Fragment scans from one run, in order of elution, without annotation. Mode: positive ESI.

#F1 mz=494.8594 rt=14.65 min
242.1628: 7, 268.3162: 3, 270.2696: 100, 271.2952: 17, 283.0639: 5, 298.2924: 10, 351.1203: 4, 367.1506: 3, 377.3968: 3, 380.4153: 4, 381.0583: 3, 385.1179: 3, 394.3734: 5, 395.2685: 3, 442.9929: 5, 453.1555: 8, 455.1635: 12, 468.0272: 3, 472.2646: 4, 474.0042: 3, 475.2282: 9, 476.2115: 5, 479.5420: 4, 480.6985: 7, 487.2516: 6, 491.3352: 5, 492.4311: 4

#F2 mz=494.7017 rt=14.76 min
175.0452: 6, 270.2904: 100, 271.2280: 9, 283.0867: 17, 298.3294: 8, 298.9595: 6, 301.1821: 6, 323.1010: 8, 377.1341: 5, 380.0553: 7, 394.2549: 11, 394.4612: 7, 395.0298: 5, 396.9637: 6, 413.3031: 5, 422.7718: 5, 427.1870: 6, 433.1779: 8, 435.2379: 5, 436.1799: 4, 446.3729: 5, 447.1417: 7, 448.2911: 10, 449.2865: 8, 450.1406: 7, 455.0543: 5, 463.1602: 5, 476.1663: 11, 477.0297: 6, 477.2827: 6, 478.2802: 15, 479.2660: 5, 483.7768: 6, 485.8094: 7, 486.7719: 4, 491.8364: 5

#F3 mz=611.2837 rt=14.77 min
268.9156: 13, 283.2696: 8, 284.9220: 7, 311.3226: 6, 343.1146: 4, 354.3073: 4, 354.9868: 100, 355.9867: 24, 356.9490: 17, 358.0125: 4, 422.2563: 5, 449.2361: 4, 551.2443: 3, 565.4134: 3, 567.4567: 3, 591.2501: 4, 591.4930: 3, 592.2787: 4, 592.6238: 4, 593.3619: 11

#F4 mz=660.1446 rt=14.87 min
321.1713: 100, 322.1802: 21, 323.1320: 13, 339.3173: 3, 377.2360: 17

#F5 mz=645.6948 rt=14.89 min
333.1016: 6, 335.0323: 4, 339.1655: 4, 392.0635: 6, 393.1179: 3, 429.1232: 3, 463.2700: 5, 503.2684: 5, 513.2832: 5, 549.4609: 4, 583.1765: 4, 584.1577: 3, 601.3640: 8, 603.4650: 5, 621.3100: 4, 625.3847: 3, 626.4011: 3, 626.8950: 3, 627.3657: 5, 629.4568: 4, 640.3559: 100, 640.8539: 78, 641.3895: 37, 641.9299: 9, 642.2742: 9, 643.4335: 6

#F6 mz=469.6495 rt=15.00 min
190.1151: 13, 204.0846: 6, 217.1782: 33, 220.0180: 7, 227.1161: 33, 228.0832: 9, 242.8658: 24, 256.0793: 5, 257.9912: 7, 270.0925: 87, 283.1176: 36, 311.2715: 15, 329.1098: 3, 341.1469: 34, 406.6649: 8, 407.1781: 17, 408.0846: 5, 411.1938: 29, 413.9917: 13, 422.6505: 15, 423.2410: 30, 428.1765: 5, 429.1674: 4, 429.4600: 38, 430.2094: 16, 432.0224: 25, 441.4357: 39, 446.8712: 4, 447.8904: 3, 449.2429: 5, 450.1159: 15, 450.4004: 28, 451.2488: 100, 452.1780: 24, 452.5316: 10, 453.2090: 7

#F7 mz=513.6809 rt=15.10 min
224.9908: 10, 232.1782: 11, 256.2345: 30, 257.1213: 13, 283.2148: 19, 284.1738: 10, 311.2654: 17, 327.1351: 75, 328.1426: 12, 341.2915: 11, 347.0318: 11, 426.6781: 11, 430.1353: 10, 446.6797: 11, 457.3932: 18, 458.3487: 9, 459.1162: 12, 467.2497: 14, 469.1512: 11, 469.5389: 12, 470.6784: 17, 471.0632: 100, 472.0172: 28, 473.1275: 23, 474.0853: 11, 476.0869: 92, 477.0910: 32, 486.6804: 16, 490.8343: 10, 493.9970: 20, 494.2316: 10, 495.1003: 25, 495.3028: 14, 496.2146: 23, 497.2668: 41, 498.2357: 11

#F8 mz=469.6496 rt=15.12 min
154.8972: 13, 172.0299: 21, 259.1640: 13, 270.0808: 28, 283.1020: 57, 284.0785: 28, 314.2118: 16, 316.0625: 16, 338.3861: 12, 354.9830: 26, 365.2039: 15, 368.3331: 34, 369.0997: 18, 399.2413: 13, 413.2891: 18, 413.9699: 20, 423.2042: 31, 425.0133: 22, 425.2861: 28, 426.2036: 13, 427.9966: 14, 429.9725: 17, 433.1229: 13, 435.1145: 16, 439.0387: 13, 445.2093: 17, 448.6767: 17, 448.9443: 14, 450.2275: 49, 450.7845: 24, 451.2038: 100, 452.3634: 42, 453.1973: 35, 455.2749: 15, 458.6754: 14, 467.4351: 15

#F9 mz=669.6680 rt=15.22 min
273.0171: 27, 288.7929: 18, 300.3101: 31, 315.0539: 18, 333.2070: 100, 372.2392: 45, 389.2083: 72, 391.1396: 28, 445.1718: 22, 447.2024: 21, 457.1919: 25, 490.5682: 19, 531.1362: 23, 548.4284: 19, 554.8032: 58, 578.5557: 25, 600.2092: 19, 605.2094: 25, 607.2272: 26, 612.3041: 26, 621.3084: 22, 622.1259: 19, 631.3655: 23, 641.4228: 39, 642.4416: 35, 649.3680: 36, 650.2072: 29, 650.8664: 42, 651.4146: 42, 653.2288: 24, 653.4929: 28, 658.1263: 28, 658.4893: 71, 658.7477: 44, 659.1314: 23, 667.4135: 36

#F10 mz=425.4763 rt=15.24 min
128.9907: 14, 177.0222: 14, 188.8553: 24, 235.0835: 10, 244.1881: 46, 245.1746: 35, 257.0395: 12, 260.0530: 10, 267.9731: 10, 281.8345: 12, 287.0889: 11, 315.1296: 20, 325.1047: 16, 327.1154: 10, 331.0843: 10, 342.0898: 17, 343.1545: 19, 352.2609: 10, 354.2176: 15, 364.2473: 10, 365.0801: 22, 368.2104: 14, 379.2457: 22, 380.2069: 20, 381.2010: 9, 382.2721: 23, 389.2412: 18, 393.1566: 14, 398.2385: 14, 406.1199: 20, 407.2327: 100, 407.7794: 17, 408.1186: 56, 408.2401: 15, 409.1716: 20, 416.1069: 14

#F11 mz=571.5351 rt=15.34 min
195.1155: 14, 234.0769: 18, 235.0272: 99, 236.0219: 24, 246.9594: 15, 283.1200: 24, 291.0851: 39, 292.1973: 18, 327.2388: 64, 336.1781: 17, 355.2408: 27, 371.1700: 100, 372.1657: 17, 398.2093: 16, 418.0367: 16, 426.2728: 25, 429.2493: 28, 458.2678: 21, 472.2889: 19, 473.3046: 14, 515.1647: 22, 523.2407: 15, 525.2216: 39, 527.2394: 17, 538.3455: 38, 540.2503: 28, 551.3831: 25, 552.1611: 17, 552.3699: 28, 553.1660: 51, 553.5612: 17, 554.2802: 42, 554.6892: 27, 555.2736: 14, 569.1169: 15, 569.4153: 39

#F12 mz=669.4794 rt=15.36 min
258.0499: 18, 316.2084: 12, 331.1615: 18, 333.1375: 77, 334.1984: 24, 335.1022: 27, 337.2007: 17, 358.9274: 11, 385.1919: 18, 389.1789: 68, 390.2076: 19, 391.1543: 18, 445.1663: 14, 501.2856: 57, 519.3465: 22, 531.2191: 28, 543.1469: 11, 551.1732: 27, 573.5224: 11, 599.5225: 12, 607.2754: 55, 608.3715: 14, 611.2924: 12, 613.4053: 17, 623.2129: 14, 627.2501: 19, 633.4753: 20, 649.3785: 25, 650.3141: 11, 650.5312: 11, 651.3386: 16, 651.5450: 14, 652.1865: 13, 652.8472: 11, 653.3224: 100, 667.4626: 29

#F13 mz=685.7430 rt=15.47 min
244.0530: 21, 288.0533: 17, 332.3652: 14, 337.2718: 51, 348.8660: 22, 428.9284: 19, 438.1470: 14, 440.3344: 20, 473.1783: 57, 487.3655: 18, 515.2200: 88, 517.3032: 32, 535.3344: 29, 538.3115: 80, 545.2545: 40, 560.1475: 22, 561.3348: 16, 597.2413: 16, 612.3100: 19, 613.2991: 25, 614.3552: 34, 629.3664: 36, 647.1806: 16, 648.2791: 23, 649.3254: 18, 661.1779: 32, 661.8672: 19, 662.7714: 14, 665.2870: 52, 666.2863: 100, 667.4386: 25, 669.2477: 14, 670.2780: 24, 674.2718: 33, 683.2455: 59, 683.3542: 14

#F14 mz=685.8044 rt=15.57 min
251.0522: 8, 300.1772: 15, 366.3387: 18, 371.1476: 9, 418.2474: 13, 430.0206: 5, 496.9601: 23, 513.2405: 10, 515.2227: 24, 552.7094: 100, 553.2433: 13, 563.1224: 29, 607.3031: 46, 625.2444: 5, 639.2098: 6, 648.4252: 31, 663.6156: 11, 664.2408: 11, 668.5536: 16, 668.9920: 25, 678.4288: 10

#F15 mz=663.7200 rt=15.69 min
495.2202: 22, 496.1803: 11, 551.2410: 71, 552.2596: 30, 553.2689: 4, 607.2782: 100, 608.2598: 28

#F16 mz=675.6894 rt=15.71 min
263.0208: 21, 335.1339: 33, 336.1427: 16, 337.1652: 50, 338.1019: 27, 339.1108: 14, 389.2397: 12, 391.1439: 31, 419.0892: 70, 480.2751: 10, 480.5275: 13, 507.1637: 10, 522.2257: 10, 531.2668: 11, 533.4912: 10, 534.4272: 11, 541.2573: 100, 542.2759: 25, 543.2756: 10, 547.1846: 14, 549.2480: 11, 577.1501: 13, 585.3912: 22, 586.2609: 12, 601.3414: 15, 613.4103: 23, 615.3870: 14, 617.4063: 12, 624.2751: 11, 629.1269: 10, 631.3657: 10, 645.3678: 10, 657.2993: 21, 658.3530: 20, 658.6736: 9, 659.1908: 12

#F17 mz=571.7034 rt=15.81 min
235.0618: 100, 236.0796: 12, 258.0336: 4, 291.0673: 46, 292.0486: 8, 337.1750: 9, 338.1857: 5, 359.2033: 7, 371.1022: 4

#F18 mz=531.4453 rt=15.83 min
171.1784: 7, 177.9035: 5, 195.0213: 100, 196.0421: 12, 209.0014: 5, 211.1388: 5, 227.0845: 5, 251.0674: 38, 269.1432: 5, 276.3029: 6, 287.1275: 15, 303.0215: 8, 314.1469: 7, 316.1580: 9, 337.1950: 28, 348.1161: 7, 349.0446: 15, 357.1541: 5, 359.1708: 27, 361.2043: 6, 375.2657: 4, 391.1468: 5, 403.3629: 8, 419.3045: 6, 421.2571: 11, 422.3200: 21, 439.2551: 9, 445.3970: 5, 448.7754: 6, 477.2182: 6, 486.2872: 5, 491.1167: 8, 510.4280: 6, 513.4488: 29, 514.1594: 11, 515.4260: 5

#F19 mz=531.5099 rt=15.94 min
194.2091: 5, 195.0282: 100, 195.9955: 6, 224.0227: 5, 246.7472: 4, 251.0293: 40, 252.1192: 9, 307.8033: 4, 309.1401: 5, 337.1937: 18, 349.1326: 9, 349.9892: 7, 359.1050: 11, 371.9281: 6, 379.0217: 4, 391.7417: 4, 393.2084: 4, 411.0220: 4, 419.0902: 4, 433.2101: 4, 437.4286: 4, 439.3228: 7, 457.3821: 4, 476.3745: 4, 478.0217: 5, 484.3529: 6, 487.1587: 12, 495.4678: 4, 497.1691: 8, 497.4383: 4, 512.5225: 7, 513.3483: 4, 514.1666: 7, 515.3776: 11, 516.2655: 5, 523.2095: 7

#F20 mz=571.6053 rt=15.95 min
220.7721: 5, 224.0219: 4, 235.0391: 100, 236.0112: 6, 257.0721: 6, 258.2119: 5, 270.1603: 5, 280.0844: 5, 291.0546: 85, 292.0220: 10, 293.1482: 7, 299.0222: 5, 337.2105: 12, 359.1727: 9, 364.1155: 7, 370.9990: 24, 371.1902: 19, 371.9956: 4, 372.2461: 9, 427.0557: 4, 443.2718: 6, 496.2385: 7, 497.3007: 6, 510.3031: 4, 513.3322: 11, 516.4280: 7, 527.1693: 6, 527.3562: 4, 552.0869: 6, 552.4076: 25, 553.1497: 20, 554.3671: 24, 554.6891: 10, 555.2423: 10, 555.7404: 5, 556.8030: 4

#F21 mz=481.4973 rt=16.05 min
283.0659: 5, 325.1490: 17, 326.0962: 4, 355.1751: 100, 356.1534: 26, 453.2130: 5

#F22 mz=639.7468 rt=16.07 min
212.0845: 52, 301.1768: 49, 302.2362: 20, 303.1155: 21, 339.2285: 81, 348.1461: 12, 356.3378: 20, 357.1085: 100, 357.2672: 14, 359.1438: 52, 361.1515: 22, 405.3356: 26, 416.0530: 14, 419.2094: 14, 448.4280: 24, 459.1069: 29, 467.0215: 12, 471.2718: 13, 483.2611: 18, 525.1471: 16, 533.2097: 14, 535.1157: 29, 551.1469: 20, 553.1251: 32, 554.2056: 17, 573.3970: 17, 580.9283: 14, 584.4282: 21, 595.2007: 46, 597.3613: 17, 597.5568: 15, 599.1781: 14, 603.2725: 16, 620.3101: 14, 622.3910: 13, 630.3031: 25

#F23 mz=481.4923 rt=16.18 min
176.9441: 5, 201.0843: 3, 203.0374: 4, 209.9969: 3, 226.1411: 17, 227.1703: 5, 239.0418: 18, 244.1142: 3, 245.2862: 3, 270.2495: 5, 272.2317: 12, 283.0833: 69, 284.1613: 12, 298.2056: 4, 325.1149: 18, 326.1178: 3, 327.1716: 7, 351.1412: 3, 352.1902: 3, 355.1632: 100, 356.1215: 25, 383.2577: 4, 423.2897: 3, 427.2061: 3, 435.3129: 14, 453.2088: 11, 454.2275: 4, 462.4713: 6, 463.2720: 12, 463.9725: 6, 464.4778: 16, 464.7989: 5, 465.2892: 33, 466.2855: 4, 471.1498: 3

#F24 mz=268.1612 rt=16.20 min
100.0280: 6, 125.0395: 4, 154.9276: 49, 155.9894: 5, 174.8282: 8, 204.1155: 4, 207.0385: 4, 210.0478: 4, 210.9995: 100, 211.9663: 6, 223.9296: 6, 224.1138: 4, 226.2224: 14, 250.0807: 5

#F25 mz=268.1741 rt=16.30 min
109.0158: 5, 112.0548: 5, 123.0436: 3, 135.0704: 7, 137.1235: 4, 150.1021: 4, 154.0535: 4, 154.9686: 70, 173.0844: 6, 174.8474: 20, 175.8344: 3, 177.0236: 16, 182.2091: 4, 184.0530: 4, 209.9997: 4, 210.9741: 100, 211.9852: 16, 222.1377: 6, 223.0846: 6, 226.2626: 20, 231.0530: 5, 232.2093: 5, 237.9675: 5, 239.1470: 3, 240.2091: 4, 248.0020: 9, 249.0825: 5, 250.1020: 4

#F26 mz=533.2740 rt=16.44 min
195.0215: 42, 196.0420: 9, 229.1779: 3, 249.0145: 5, 250.9964: 21, 270.9280: 4, 276.1781: 4, 316.1471: 4, 339.1876: 19, 340.3189: 8, 349.0950: 16, 361.1658: 10, 387.1469: 4, 405.0892: 4, 405.3091: 3, 421.2595: 4, 445.0533: 3, 467.1522: 7, 472.9570: 6, 473.2533: 4, 486.3035: 3, 489.2581: 5, 505.2409: 3, 510.0932: 4, 513.3191: 3, 514.3723: 14, 515.1036: 4, 515.3820: 8, 531.3580: 100

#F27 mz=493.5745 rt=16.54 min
269.0477: 14, 381.2119: 100, 382.2133: 20

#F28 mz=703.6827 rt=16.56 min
263.0223: 8, 384.8979: 4, 419.1040: 62, 420.0998: 8, 502.1549: 3, 569.2914: 100, 570.2920: 24, 571.2655: 6, 669.3037: 4, 686.2195: 4, 699.3995: 7

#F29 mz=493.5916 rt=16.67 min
218.0273: 3, 269.0378: 14, 270.2574: 3, 381.2195: 100, 382.2048: 26, 383.2042: 3, 421.1776: 4, 447.0049: 8, 461.2227: 3, 475.2372: 5, 476.2619: 3, 477.3997: 3

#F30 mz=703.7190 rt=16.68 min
235.0533: 12, 246.9283: 6, 263.0863: 12, 313.3174: 7, 313.6818: 10, 323.3029: 8, 339.2426: 40, 379.7407: 10, 391.0952: 9, 419.1539: 48, 420.1140: 11, 447.2405: 9, 463.5530: 7, 487.4908: 13, 502.1712: 9, 503.2696: 8, 517.3345: 9, 534.7107: 8, 561.2516: 11, 566.7911: 23, 569.3215: 100, 570.2571: 24, 574.6702: 12, 576.7094: 8, 588.4604: 10, 596.3345: 8, 610.6792: 7, 633.1984: 7, 634.5418: 7, 635.3901: 10, 647.3782: 6, 647.7430: 9, 652.4283: 7, 658.3362: 7, 684.1135: 12, 686.3745: 13

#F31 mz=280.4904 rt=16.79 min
105.0428: 20, 107.0828: 21, 109.0749: 74, 112.0566: 100, 114.1475: 34, 121.0334: 30, 123.0512: 24, 124.0414: 35, 126.0195: 61, 133.1105: 27, 134.9728: 18, 140.0892: 57, 147.0594: 44, 148.8980: 37, 149.9975: 45, 153.8656: 20, 166.0496: 15, 180.0118: 82, 182.1369: 41, 194.9297: 30, 196.1142: 64, 198.0219: 25, 204.8430: 14, 208.8654: 20, 216.9932: 21, 220.9857: 22, 236.2771: 26, 238.0215: 16, 242.9281: 16, 260.1636: 29, 261.0152: 32, 263.2089: 17

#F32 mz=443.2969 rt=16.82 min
181.0217: 7, 195.9639: 6, 206.0218: 8, 226.8869: 6, 258.0776: 10, 258.8724: 7, 261.0723: 100, 262.0388: 9, 271.0743: 10, 287.1921: 14, 298.1875: 8, 305.1193: 11, 306.7863: 19, 315.1021: 19, 341.2830: 9, 343.1790: 8, 355.0928: 7, 371.1633: 11, 381.2310: 7, 382.3597: 12, 384.0274: 8, 385.1794: 12, 395.2091: 7, 396.8032: 8, 397.1808: 20, 398.0192: 14, 399.2311: 7, 401.0781: 7, 411.2588: 10, 423.0998: 10, 423.3740: 8, 424.2216: 34, 425.2645: 18, 426.2557: 24, 427.1181: 17, 441.3708: 13

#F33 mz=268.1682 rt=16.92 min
109.1090: 10, 111.9908: 6, 123.0444: 10, 147.0846: 4, 154.9413: 76, 164.1778: 4, 174.8888: 32, 176.8965: 8, 180.0474: 4, 180.9911: 9, 182.1378: 5, 183.0219: 4, 204.9282: 4, 207.1835: 21, 208.9733: 3, 211.0248: 100, 212.0193: 3, 224.1240: 3, 226.1782: 7, 232.1782: 7, 263.7407: 6

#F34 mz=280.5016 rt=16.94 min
100.0249: 23, 105.0083: 16, 107.0672: 27, 108.0796: 12, 111.0391: 12, 112.1157: 42, 119.9155: 13, 121.1358: 36, 122.0449: 40, 122.9965: 37, 126.0709: 36, 135.0317: 23, 139.9992: 44, 149.0339: 24, 152.8655: 31, 154.0433: 22, 156.1342: 16, 161.1209: 29, 167.0844: 15, 169.0841: 14, 179.9972: 100, 181.9527: 15, 182.1952: 19, 194.9466: 28, 196.0722: 34, 205.0526: 18, 212.1237: 14, 214.9598: 12, 222.1924: 13, 237.9619: 26, 241.8966: 14, 245.0288: 13, 249.0828: 14, 252.0221: 12, 260.0216: 12, 263.9283: 12

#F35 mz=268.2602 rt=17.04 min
100.0351: 9, 109.0579: 12, 125.0737: 9, 132.8345: 3, 135.0738: 4, 151.0936: 3, 151.8632: 4, 154.9731: 66, 164.1467: 6, 168.1781: 5, 171.1779: 4, 174.8668: 26, 176.8306: 8, 188.9908: 3, 200.8349: 3, 209.0827: 3, 210.0836: 3, 210.9767: 100, 212.0083: 3, 225.0531: 3, 226.2260: 12, 249.2465: 3, 250.2407: 5, 251.0764: 6

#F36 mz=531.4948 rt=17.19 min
221.0103: 13, 235.0654: 14, 251.1705: 16, 299.9908: 15, 335.2001: 28, 349.1138: 100, 350.0384: 17, 362.7094: 39, 394.4563: 14, 394.7213: 17, 395.0897: 13, 421.3784: 38, 432.1692: 22, 433.0843: 12, 444.7531: 12, 445.4919: 13, 447.0241: 18, 462.9454: 32, 464.7527: 14, 466.4912: 13, 471.4180: 13, 472.3591: 13, 475.1082: 13, 484.7766: 23, 485.1665: 23, 485.4206: 18, 486.0115: 11, 487.4151: 47, 489.1203: 17, 510.7371: 14, 512.3036: 28, 513.2361: 28, 514.3180: 37, 515.2290: 44, 516.3702: 12, 523.2099: 16

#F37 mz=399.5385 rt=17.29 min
198.9800: 18, 208.9029: 26, 209.8998: 12, 216.9863: 48, 218.0302: 12, 230.8170: 23, 244.0704: 16, 247.0473: 43, 257.0159: 12, 258.0284: 38, 261.0801: 49, 299.0463: 29, 311.1510: 19, 313.1104: 12, 327.2573: 100, 332.7114: 16, 334.1467: 15, 337.0709: 33, 337.9986: 16, 339.0320: 68, 341.1136: 30, 355.0996: 58, 356.7000: 14, 369.7244: 15, 370.2360: 15, 370.7151: 20, 371.6779: 18, 379.6538: 12, 381.1166: 39, 382.0876: 14, 382.3166: 15, 382.8704: 14, 383.1172: 15, 384.2089: 20, 385.0222: 15, 385.7717: 18

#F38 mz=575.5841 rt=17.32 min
194.9705: 17, 235.0565: 18, 291.0471: 33, 321.1157: 17, 327.0928: 18, 340.2180: 16, 363.0208: 12, 375.2067: 11, 383.0671: 23, 393.1263: 100, 405.1342: 33, 426.2462: 11, 427.8968: 11, 436.4925: 14, 437.8327: 10, 445.2405: 10, 447.2407: 21, 458.4295: 14, 489.3485: 34, 501.0998: 15, 505.5451: 16, 506.7078: 23, 514.3315: 10, 529.2020: 22, 531.3041: 11, 533.1268: 15, 533.7415: 13, 543.3370: 10, 556.3967: 10, 557.4429: 29, 558.1027: 17, 558.3798: 13, 559.3692: 22, 564.6158: 11, 565.3967: 11, 567.0035: 23

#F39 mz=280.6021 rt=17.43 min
109.1110: 31, 110.0538: 21, 112.1055: 35, 123.0683: 28, 124.9587: 13, 126.9907: 16, 128.0558: 22, 133.0752: 15, 137.9958: 24, 139.0844: 9, 140.0836: 10, 142.0938: 22, 146.9861: 20, 149.1361: 33, 156.1427: 18, 163.1340: 26, 175.9904: 8, 180.0177: 100, 180.8970: 18, 181.1736: 18, 182.0454: 37, 189.0221: 16, 196.1559: 21, 198.0215: 10, 220.0873: 16, 221.1730: 28, 234.1470: 13, 237.1159: 11, 243.1466: 9, 251.9743: 14, 261.9750: 43, 263.0831: 18, 267.1878: 8

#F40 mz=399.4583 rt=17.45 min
128.9715: 15, 143.0479: 14, 147.0857: 17, 198.9724: 17, 217.0127: 46, 218.1021: 16, 228.0766: 16, 242.9508: 14, 244.2420: 16, 245.1788: 15, 253.0743: 13, 258.0044: 23, 261.2169: 12, 275.1192: 13, 282.3098: 21, 298.1316: 25, 299.0590: 13, 309.2644: 13, 311.2132: 21, 312.1719: 16, 313.3795: 15, 323.3969: 14, 324.0655: 22, 327.2962: 100, 328.2370: 12, 339.0735: 44, 340.0850: 11, 353.1475: 12, 354.0828: 36, 379.3718: 12, 381.0238: 18, 381.2486: 20, 382.0861: 17, 383.0616: 12, 392.7139: 11, 397.3115: 12

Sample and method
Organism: Fungi
Mass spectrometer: amaZon X
Preparation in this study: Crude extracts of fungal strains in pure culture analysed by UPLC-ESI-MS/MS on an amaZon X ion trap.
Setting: root endosphere isolate
Method: UPLC-ESI-MS/MS, amaZon X
Material: crude extract of pure fungal culture
Project: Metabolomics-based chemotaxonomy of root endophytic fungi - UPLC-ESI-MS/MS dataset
